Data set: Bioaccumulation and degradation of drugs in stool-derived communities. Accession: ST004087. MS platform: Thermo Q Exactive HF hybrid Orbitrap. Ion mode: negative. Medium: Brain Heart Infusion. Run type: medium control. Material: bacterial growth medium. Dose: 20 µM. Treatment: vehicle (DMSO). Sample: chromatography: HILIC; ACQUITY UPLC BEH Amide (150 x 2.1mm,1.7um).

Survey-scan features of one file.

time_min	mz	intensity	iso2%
2.67	626.299	1.2e6	-
2.67	330.077	1.2e6	-
2.67	329.183	9.4e5	-
2.67	387.061	8.2e5	-
2.67	85.028	7.0e5	-
2.67	205.035	6.8e5	-
2.67	383.167	6.6e5	-
2.67	332.183	6.5e5	-
2.67	187.941	6.5e5	-
2.67	265.094	6.3e5	-
2.67	131.034	6.1e5	-
2.67	424.032	6.0e5	-
2.67	219.051	5.5e5	-
2.67	371.266	4.9e5	-
2.67	144.029	4.7e5	-
2.67	454.205	4.6e5	-
2.67	179.730	4.5e5	-
2.67	333.016	4.2e5	-
2.67	89.780	3.5e5	-
2.67	61.987	3.4e5	-
2.67	443.215	3.3e5	-
2.67	367.105	3.2e5	-
2.67	401.205	3.0e5	-
2.67	89.781	2.9e5	-
2.67	393.152	2.8e5	-
2.67	245.078	2.5e5	-
2.67	276.073	2.2e5	-
2.67	419.215	1.6e5	-
2.67	352.151	1.4e5	-
2.67	424.194	1.4e6	-
2.67	227.104	1.2e6	-
2.67	278.125	1.2e6	-
2.67	525.231	1.2e6	-
2.67	410.131	1.1e6	-
2.67	196.072	1.0e6	-
2.67	68.995	8.4e5	-
2.67	262.087	8.3e5	-
2.67	560.240	8.2e5	-
2.67	130.050	8.1e5	-
2.67	458.188	7.8e5	-
2.67	522.231	6.3e5	-
2.67	357.251	5.4e5	-
2.67	498.232	5.2e5	-
2.67	284.045	5.0e5	-
2.67	314.100	4.6e5	-
2.67	440.081	4.3e5	-
2.67	131.045	4.1e5	-
2.67	245.120	3.9e5	-
2.67	338.136	3.9e5	-
2.67	232.932	3.9e5	-
2.67	431.215	3.7e5	-
2.67	243.018	3.5e5	-
2.67	417.199	3.5e5	-
2.67	283.152	3.5e5	-
2.67	410.178	3.4e5	-
2.67	218.103	3.3e5	-
2.67	61.278	2.7e5	-
2.67	486.257	2.6e5	-
2.67	398.205	2.5e5	-
2.67	472.242	2.1e5	-
2.67	269.052	2.0e5	-
2.67	429.163	1.9e5	-
2.67	260.078	1.8e5	-
2.67	114.019	1.5e5	-
2.67	502.252	1.4e5	-
2.68	504.148	1.3e6	-
2.68	279.099	1.3e6	-
2.68	470.152	9.8e5	-
2.68	544.263	9.4e5	-
2.68	284.136	6.2e5	-
2.68	446.142	6.1e5	-
2.68	155.046	6.1e5	-
2.68	484.216	5.7e5	-
2.68	399.189	5.3e5	-
2.68	422.142	4.9e5	-
2.68	529.264	3.8e5	-
2.68	261.088	3.5e5	-
2.68	573.268	3.4e5	-
2.68	234.062	2.9e5	-
2.68	313.116	2.6e5	-
2.68	306.113	2.5e5	-
2.68	351.087	2.3e5	-
2.68	225.007	2.3e5	-
2.68	245.048	1.8e5	-
2.68	413.204	1.8e5	-
2.68	470.226	1.7e5	-
2.68	134.894	1.6e5	-
2.68	617.315	1.6e5	-
2.68	104.937	1.3e5	-
2.69	263.071	9.6e5	-
2.69	191.055	8.5e5	-
2.69	358.125	4.5e5	-
2.69	317.045	2.9e5	-
2.69	117.074	2.1e5	-
2.69	61.033	1.6e5	-
2.69	61.032	1.5e5	-
2.69	435.189	1.0e6	-
2.69	289.141	3.4e5	-
2.69	495.258	2.5e5	-
2.69	269.137	2.0e5	-
2.70	421.183	1.2e6	-
2.70	226.039	1.1e6	-
2.70	526.215	1.0e6	-
2.70	315.168	9.6e5	-
2.70	202.997	3.4e5	-
2.70	292.140	2.9e5	-
2.70	262.057	2.7e5	-
2.70	458.226	2.6e5	-
2.70	201.099	2.5e5	-
2.70	300.084	2.2e5	-
2.70	216.051	1.8e5	-
2.70	402.200	1.6e5	-
2.70	128.959	1.3e5	-
2.71	484.242	1.5e6	-
2.71	298.114	9.0e5	-
2.71	72.008	9.0e5	-
2.71	267.099	6.9e5	-
2.71	171.077	6.4e5	-
2.71	186.038	4.9e5	-
2.71	85.028	4.4e5	-
2.71	375.189	4.4e5	-
2.71	389.204	3.0e5	-
2.71	61.279	3.0e5	-
2.71	246.111	2.3e5	-
2.71	396.054	2.1e5	-
2.71	180.066	1.8e5	-
2.71	113.024	1.4e5	-
2.72	170.990	1.2e6	-
2.72	256.130	1.2e6	-
2.72	628.310	1.1e6	12
2.72	753.380	8.3e5	-
2.72	259.091	7.2e5	-
2.72	476.153	5.9e5	-
2.72	140.966	4.7e5	-
2.72	317.136	4.6e5	-
2.72	349.162	3.7e5	-
2.72	119.047	3.5e5	-
2.72	266.078	3.2e5	-
2.72	663.301	3.0e5	-
2.72	115.087	2.9e5	-
2.72	372.105	2.7e5	-
2.72	313.152	2.6e5	-
2.72	420.199	2.4e5	-
2.72	204.051	2.4e5	-
2.72	275.125	2.2e5	-
2.72	644.327	2.1e5	-
2.72	258.979	2.0e5	-
2.72	542.163	1.8e5	-
2.72	359.108	1.7e5	-
2.72	185.006	1.6e5	-
2.72	260.114	1.5e5	-
2.72	206.049	1.4e5	-
2.72	613.267	1.5e6	-
2.72	369.043	1.4e6	-
2.72	295.094	1.2e6	-
2.72	182.057	8.2e5	-
2.72	379.173	6.8e5	-
2.72	331.162	5.8e5	-
2.72	294.110	2.9e5	-
2.72	275.144	2.7e5	-
2.72	380.146	2.2e5	-
2.72	415.147	1.6e5	-
2.72	144.030	1.6e5	-
2.72	341.183	1.3e5	-
2.73	811.422	8.3e5	-
2.73	288.120	8.0e5	-
2.73	385.137	6.3e5	-
2.73	607.214	4.3e5	-
2.73	569.294	4.0e5	-
2.73	263.107	3.3e5	-
2.73	459.210	2.8e5	-
2.73	470.189	2.7e5	-
2.73	383.167	2.6e5	-
2.73	357.178	2.6e5	-
2.73	303.029	2.0e5	-
2.73	448.242	1.9e5	-
2.73	217.083	1.8e5	-
2.73	378.134	1.5e5	-
2.73	414.272	1.3e5	-
2.74	489.203	1.1e6	-
2.74	163.024	6.3e5	-
2.74	660.313	2.8e5	-
2.74	330.094	2.8e5	-
2.74	456.210	2.7e5	-
2.74	866.392	2.5e5	-
2.74	321.049	2.5e5	-
2.74	557.222	1.6e5	-
2.74	264.073	1.5e5	-
2.74	391.136	1.3e5	-
2.74	543.279	1.3e6	-
2.74	333.150	7.4e5	-
2.74	422.178	5.5e5	-
2.74	188.056	4.4e5	-
2.74	336.122	3.6e5	-
2.74	514.252	3.6e5	-
2.74	241.131	3.2e5	-
2.74	476.215	2.9e5	-
2.74	526.252	2.5e5	-
2.74	352.064	2.3e5	-
2.74	323.121	1.9e5	-
2.74	314.136	1.9e5	-
2.74	142.050	1.8e5	-
2.74	235.046	1.7e5	-
2.74	295.006	1.6e5	-
2.74	355.162	1.5e5	-
2.75	413.070	1.1e6	-
2.75	308.125	7.9e5	-
2.75	317.098	6.2e5	-
2.75	371.121	5.4e5	-
2.75	357.251	4.3e5	-
2.75	560.258	4.2e5	-
2.75	374.119	3.7e5	-
2.75	478.191	3.1e5	-
2.75	85.028	2.7e5	-
2.75	216.099	2.7e5	-
2.75	296.102	2.6e5	-
2.75	204.087	1.5e5	-
2.75	488.237	1.5e5	-
2.75	213.088	1.3e5	-
2.76	657.322	2.5e5	-
2.76	455.102	2.4e5	-
2.76	359.194	2.3e5	-
2.76	324.120	2.2e5	-
2.76	602.243	2.0e5	-
2.76	261.099	2.0e5	-
2.76	541.263	2.0e5	-
2.76	566.752	1.9e5	-
2.76	351.141	1.9e5	-
2.76	507.157	1.3e5	-
2.77	210.088	1.2e6	-
2.77	209.066	1.1e6	-
2.77	685.319	8.7e5	-
2.77	746.357	6.8e5	-
2.77	341.109	5.3e5	-
2.77	506.274	3.3e5	-
2.77	420.236	3.0e5	-
2.77	645.311	2.3e5	-
2.77	716.349	2.1e5	-
2.77	355.235	2.1e5	-
2.77	377.086	1.9e5	-
2.77	343.235	1.7e5	-
2.77	555.351	1.5e5	-
2.77	476.236	1.4e5	-
2.77	210.991	1.5e6	-
2.77	284.136	1.3e6	-
2.77	270.121	4.4e5	-
2.77	251.078	4.1e5	-
2.77	430.194	3.9e5	-
2.77	444.210	3.2e5	-
2.77	583.201	2.2e5	-
2.77	325.017	2.0e5	-
2.77	366.215	1.7e5	-
2.77	357.105	1.6e5	-
2.78	224.023	6.4e5	-
2.78	166.034	5.2e5	-
2.78	224.077	3.1e5	-
2.78	307.115	2.3e5	-
2.78	452.178	1.9e5	-
2.78	473.153	1.8e5	-
2.78	459.171	1.6e5	-
2.78	521.210	1.3e5	-
2.79	229.083	1.2e6	-
2.79	428.215	5.9e5	-
2.79	691.235	4.5e5	-
2.79	572.115	4.5e5	-
2.79	338.184	4.4e5	-
2.79	263.071	4.0e5	-
2.79	500.237	3.8e5	-
2.79	421.142	2.6e5	-
2.79	385.257	2.6e5	-
2.79	444.174	2.3e5	-
2.79	200.056	2.2e5	-
2.79	517.214	1.2e6	-
2.79	387.189	1.1e6	-
2.79	504.148	1.0e6	-
2.79	318.131	8.4e5	-
2.79	320.173	4.9e5	-
2.79	513.232	4.1e5	-
2.79	407.168	3.9e5	-
2.79	85.028	3.1e5	-
2.79	216.051	3.0e5	-
2.79	327.167	2.1e5	-
2.79	264.109	2.0e5	-
2.79	343.162	1.7e5	-
2.79	278.088	1.7e5	-
2.79	75.526	1.4e5	-
2.80	188.104	6.6e5	-
2.80	431.178	5.2e5	-
2.80	287.136	3.8e5	-
2.80	369.043	3.2e5	-
2.80	353.183	2.9e5	-
2.80	303.083	2.8e5	-
2.80	315.168	2.5e5	-
2.80	474.221	2.4e5	-
2.80	101.071	2.1e5	-
2.80	435.236	1.8e5	-
2.80	381.139	1.8e5	-
2.80	272.125	1.7e5	-
2.80	446.190	1.5e5	-
2.80	261.109	1.4e5	-
2.81	373.173	1.4e6	-
2.81	74.024	1.4e6	-
2.81	392.114	1.3e6	-
2.81	499.253	1.2e6	-
2.81	100.933	1.2e6	-
2.81	253.131	1.0e6	-
2.81	304.151	9.2e5	-
2.81	191.011	8.4e5	-
2.81	290.136	7.1e5	-
2.81	72.008	6.2e5	-
2.81	238.987	5.1e5	-
2.81	180.981	4.3e5	-
2.81	447.210	3.7e5	-
2.81	180.077	3.2e5	-
2.81	549.088	3.1e5	-
2.81	445.194	2.8e5	-
2.81	105.031	2.6e5	-
2.81	61.987	2.4e5	-
2.81	210.007	2.2e5	-
2.81	546.242	1.9e5	-
2.81	331.177	1.9e5	-
2.81	529.263	1.9e5	-
2.81	390.152	1.7e5	-
2.81	194.027	1.6e5	-
2.81	571.273	1.5e5	-
2.82	403.149	9.5e5	-
2.82	546.735	7.7e5	-
2.82	586.285	6.2e5	-
2.82	429.199	6.1e5	-
2.82	297.086	5.3e5	-
2.82	604.248	5.3e5	-
2.82	295.093	4.2e5	-
2.82	404.187	2.7e5	-
2.82	211.001	2.6e5	-
2.82	335.146	2.5e5	-
2.82	306.083	2.2e5	-
2.82	406.183	2.2e5	-
2.82	87.008	9.7e5	-
2.82	293.099	7.4e5	-
2.82	195.992	7.3e5	-
2.82	383.114	6.2e5	-
2.82	145.551	5.9e5	-
2.82	399.054	5.2e5	-
2.82	629.309	4.9e5	-
2.82	201.981	4.7e5	-
2.82	502.216	4.4e5	-
2.82	365.157	4.1e5	-
2.82	345.050	3.8e5	-
2.82	658.306	3.3e5	-
2.82	419.131	3.1e5	-
2.82	132.042	2.6e5	-
2.82	71.013	2.1e5	-
2.82	330.094	2.0e5	-
2.82	148.061	2.0e5	-
2.82	573.253	1.9e5	-
2.82	387.237	1.7e5	-
2.82	248.077	1.6e5	-
2.83	280.104	1.3e6	-
2.83	220.082	1.3e6	-
2.83	147.042	1.3e6	-
2.83	138.984	1.1e6	-
2.83	183.970	8.8e5	-
2.83	374.168	7.6e5	-
2.83	129.019	7.4e5	-
2.83	389.168	7.1e5	-
2.83	315.081	6.8e5	-
2.83	146.542	6.4e5	-
2.83	88.987	6.3e5	-
2.83	246.109	5.9e5	-
2.83	279.018	5.6e5	-
2.83	95.024	4.3e5	-
2.83	303.962	4.3e5	-
2.83	676.306	4.1e5	-
2.83	182.996	4.1e5	-
2.83	443.080	4.0e5	-
2.83	253.013	3.6e5	-
2.83	160.061	3.5e5	-
2.83	191.003	3.4e5	-
2.83	191.763	3.3e5	-
2.83	94.994	3.1e5	-
2.83	364.119	1.8e5	-
2.83	96.008	1.3e5	-
2.83	239.077	1.5e6	-
2.83	417.163	1.1e6	-
2.83	174.088	1.0e6	-
2.83	258.109	5.9e5	-
2.83	393.994	5.0e5	-
2.83	289.067	4.4e5	-
2.83	345.142	4.2e5	-
2.83	602.195	3.7e5	-
2.83	85.028	3.6e5	-
2.83	337.125	3.2e5	-
2.83	278.125	2.9e5	-
2.83	267.072	2.8e5	-
2.83	357.226	2.7e5	-
2.83	459.137	2.5e5	-
2.83	382.173	2.5e5	-
2.83	409.147	2.4e5	-
2.83	199.072	2.2e5	-
2.83	198.991	1.9e5	-
